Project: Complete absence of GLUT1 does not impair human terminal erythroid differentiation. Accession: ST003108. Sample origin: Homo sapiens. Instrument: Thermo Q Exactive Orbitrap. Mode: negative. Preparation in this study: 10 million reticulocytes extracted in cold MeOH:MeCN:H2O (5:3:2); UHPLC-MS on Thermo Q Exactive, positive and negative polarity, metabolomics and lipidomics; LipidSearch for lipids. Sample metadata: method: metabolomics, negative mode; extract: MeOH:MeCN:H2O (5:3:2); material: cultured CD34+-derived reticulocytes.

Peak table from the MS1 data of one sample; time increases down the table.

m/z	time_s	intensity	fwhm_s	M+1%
269.2487	2	1.5e3	4	-
147.0188	4	1.9e3	28	-
198.9308	4	1.6e3	4	-
350.8703	4	1.4e3	5	-
112.0025	4	1.3e3	6	-
317.8899	4	1.3e3	4	-
197.9571	4	1.2e3	5	-
274.8629	4	1.1e3	3	-
344.9320	4	1.1e3	4	-
84.9891	5	1.9e4	7	-
118.9255	5	7.2e3	5	-
114.0546	5	2.1e3	6	-
138.8888	5	1.7e3	4	-
261.0255	5	1.2e3	4	-
145.9988	5	1.1e3	7	-
140.9838	5	1.1e3	4	-
125.0958	5	1.5e3	8	-
122.0346	5	1.1e3	4	-
162.9668	6	7.2e3	3	-
201.1125	6	1.5e3	7	-
170.0812	6	1.2e3	4	-
83.0487	7	1.6e3	5	-
163.0026	7	1.6e3	7	-
171.0473	7	1.2e3	7	-
99.0072	7	1.8e3	2	-
178.9783	7	1.3e3	4	-
253.0828	7	1.1e3	6	-
158.9774	8	7.9e3	8	-
146.9953	8	1.3e3	4	-
210.8481	8	1.2e3	4	-
199.0068	9	1.2e3	4	-
114.9326	9	1.7e4	3	-
162.9669	9	8.7e3	4	-
118.9254	9	7.0e3	6	-
177.8590	9	1.6e3	9	-
163.0219	9	1.4e3	3	-
170.0449	9	1.3e3	5	-
731.1769	9	1.3e3	4	-
150.0080	9	1.3e3	9	-
818.1585	9	1.1e3	5	-
139.9093	9	1.1e3	4	-
241.0626	10	1.2e3	3	-
209.8492	10	1.1e3	3	-
198.8653	10	1.1e3	3	-
317.8900	10	1.8e3	8	-
304.9399	10	1.3e3	4	-
176.8832	11	1.3e3	9	-
805.1046	11	1.2e3	7	-
262.8717	11	1.1e3	3	-
893.1570	11	1.3e3	5	-
179.9022	11	1.1e3	5	-
230.0453	11	1.1e3	3	-
114.9326	12	1.6e4	16	-
264.9520	12	1.4e3	5	-
172.1414	12	1.3e3	11	-
134.9718	12	1.0e4	11	-
167.0703	12	1.3e3	4	-
125.0343	12	1.3e3	3	-
83.0123	12	1.1e3	10	-
152.9699	13	1.5e3	24	-
149.0233	13	1.3e3	4	-
747.1366	13	1.2e3	4	-
139.9094	13	1.2e3	5	-
392.9380	13	1.6e3	8	-
640.1289	13	1.6e3	16	-
97.0280	13	1.6e3	13	-
184.9150	14	1.5e3	10	-
463.1133	14	1.4e3	11	-
141.0544	14	1.3e3	9	-
207.8974	14	1.3e3	5	-
141.0181	15	2.5e3	8	-
198.9179	15	1.9e3	6	-
683.1728	15	1.7e3	20	-
247.1702	15	1.7e3	4	-
208.0973	15	1.7e3	8	-
290.9244	15	1.6e3	4	-
178.8579	15	1.4e3	4	-
200.9444	15	1.2e3	24	-
247.9377	15	1.1e3	5	-
221.1210	15	1.1e3	4	-
286.9161	15	1.7e3	3	-
217.8533	16	1.8e3	14	-
134.9592	16	1.8e3	17	-
176.8867	16	1.4e3	14	-
108.0197	16	1.3e3	6	-
158.8920	16	6.4e3	14	-
123.0550	16	1.8e3	21	-
338.9298	16	1.6e3	13	-
180.9883	16	1.6e3	3	-
299.0441	16	1.3e3	18	-
158.0811	16	1.3e3	4	-
209.0037	16	1.2e3	4	-
152.9770	17	4.6e3	15	-
138.9863	17	1.9e3	8	-
168.9983	17	1.6e3	8	-
140.9845	17	1.6e3	14	-
166.9827	17	1.6e3	11	-
175.8877	17	1.5e3	5	-
97.0392	17	1.2e3	9	-
128.9582	17	1.2e3	12	-
